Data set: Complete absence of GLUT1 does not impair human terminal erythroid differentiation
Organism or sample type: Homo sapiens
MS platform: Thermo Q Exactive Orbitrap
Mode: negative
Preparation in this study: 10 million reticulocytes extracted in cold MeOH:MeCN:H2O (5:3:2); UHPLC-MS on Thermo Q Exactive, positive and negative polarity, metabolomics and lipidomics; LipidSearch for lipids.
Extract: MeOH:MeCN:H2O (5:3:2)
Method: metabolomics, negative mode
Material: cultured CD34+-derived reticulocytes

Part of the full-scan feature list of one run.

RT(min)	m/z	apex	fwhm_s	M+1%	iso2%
0.09	162.9669	7.8e3	3	-	-
0.09	118.9254	6.7e3	6	-	-
0.10	805.1059	1.7e3	4	-	-
0.12	730.1784	2.1e3	10	-	-
0.12	804.1061	1.8e3	3	-	-
0.12	144.9222	1.4e3	7	-	-
0.13	157.9201	1.5e3	8	-	-
0.13	85.0027	1.5e3	7	-	-
0.13	115.0499	1.6e3	4	-	-
0.13	271.8610	1.5e3	5	-	-
0.14	138.0183	9.0e3	3	-	-
0.14	123.0550	1.6e3	8	-	-
0.15	150.8884	1.2e4	8	-	-
0.15	82.0394	2.3e3	8	-	-
0.15	156.9897	1.8e3	6	-	-
0.15	747.1377	1.8e3	3	-	-
0.15	463.1137	1.5e3	5	-	-
0.15	100.9641	1.4e3	14	-	-
0.15	126.9036	1.4e3	8	-	-
0.16	239.9123	1.5e3	5	-	-
0.17	204.9031	1.4e3	18	-	-
0.18	211.0395	2.9e3	6	-	-
0.18	206.8500	1.4e3	11	-	-
0.18	196.9092	1.4e3	16	-	-
0.19	224.9333	2.0e3	13	-	-
0.19	201.1124	1.6e3	7	-	-
0.19	227.1647	1.6e3	6	-	-
0.19	84.9891	2.1e4	10	-	-
0.19	138.0183	9.6e3	5	-	-
0.19	671.0995	2.1e3	12	-	-
0.19	187.8879	1.7e3	6	-	-
0.20	261.0254	1.8e3	26	-	-
0.22	212.8488	1.8e3	24	-	-
0.23	184.9150	1.8e3	26	-	-
0.24	158.8919	8.5e3	13	-	-
0.24	202.9518	2.0e3	3	-	-
0.24	266.9413	1.9e3	20	-	-
0.24	200.1729	1.5e3	7	-	-
0.24	320.8614	1.5e3	4	-	-
0.24	178.9779	1.4e3	9	-	-
0.25	156.9072	1.6e3	8	-	-
0.25	198.9309	1.6e3	9	-	-
0.25	522.0827	1.6e3	5	-	-
0.26	747.1366	1.9e3	13	-	-
0.26	288.9008	1.9e3	4	-	-
0.26	194.9390	1.7e3	11	-	-
0.26	119.0335	1.6e3	4	-	-
0.26	218.8949	1.4e3	11	-	-
0.27	178.8578	1.9e3	14	-	-
0.27	126.9036	1.8e3	16	-	-
0.28	684.1725	1.7e3	3	-	-
0.29	157.0858	2.1e4	10	-	-
0.29	150.8883	1.4e4	5	-	-
0.29	158.9774	1.4e4	18	-	-
0.29	198.0633	8.2e3	28	-	-
0.29	118.8983	5.3e3	15	-	-
0.29	152.9769	5.1e3	19	-	-
0.29	132.9220	4.7e3	4	-	-
0.29	269.2120	3.6e3	3	-	-
0.29	180.8585	3.0e3	15	-	-
0.29	99.0072	2.3e3	6	-	-
0.29	113.0341	2.1e3	9	-	-
0.29	151.8885	2.1e3	16	-	-
0.29	190.8875	2.1e3	23	-	-
0.29	141.0180	2.1e3	21	-	-
0.29	85.0027	1.6e3	4	-	-
0.29	239.9124	1.6e3	3	-	-
0.29	326.8777	1.6e3	13	-	-
0.29	99.0436	1.6e3	10	-	-
0.29	201.0760	1.5e3	5	-	-
0.29	288.8876	1.5e3	6	-	-
0.29	199.0968	1.5e3	11	-	-
0.30	96.9680	1.7e4	10	-	-
0.30	162.9669	1.1e4	20	-	-
0.30	127.0135	2.5e3	4	-	-
0.30	258.9421	2.1e3	25	-	-
0.30	171.0652	2.0e3	23	-	-
0.30	351.2028	1.7e3	13	-	-
0.30	134.0234	1.6e3	18	-	-
0.30	128.9582	1.6e3	14	-	-
0.30	118.0396	1.6e3	8	-	-
0.30	171.0473	1.6e3	10	-	-
0.30	87.0184	2.5e3	23	-	-
0.31	118.9254	7.7e3	6	-	-
0.32	176.9486	1.7e3	8	-	-
0.32	234.9754	1.5e3	5	-	-
0.33	248.9390	1.5e3	5	-	-
0.33	231.0215	1.4e3	4	-	-
0.35	164.9627	1.7e3	8	-	-
0.35	138.9862	1.6e3	10	-	-
0.35	140.9845	1.6e3	7	-	-
0.35	210.8480	1.6e3	11	-	-
0.35	168.9983	1.5e3	9	-	-
0.36	134.9717	7.9e3	6	-	-
0.36	111.0437	1.6e3	8	-	-
0.36	118.9254	5.6e3	4	-	-
0.36	115.0498	2.1e3	8	-	-
0.37	157.0106	2.1e3	27	-	-
0.37	186.0632	1.6e3	24	-	-
0.38	113.0593	1.6e3	7	-	-
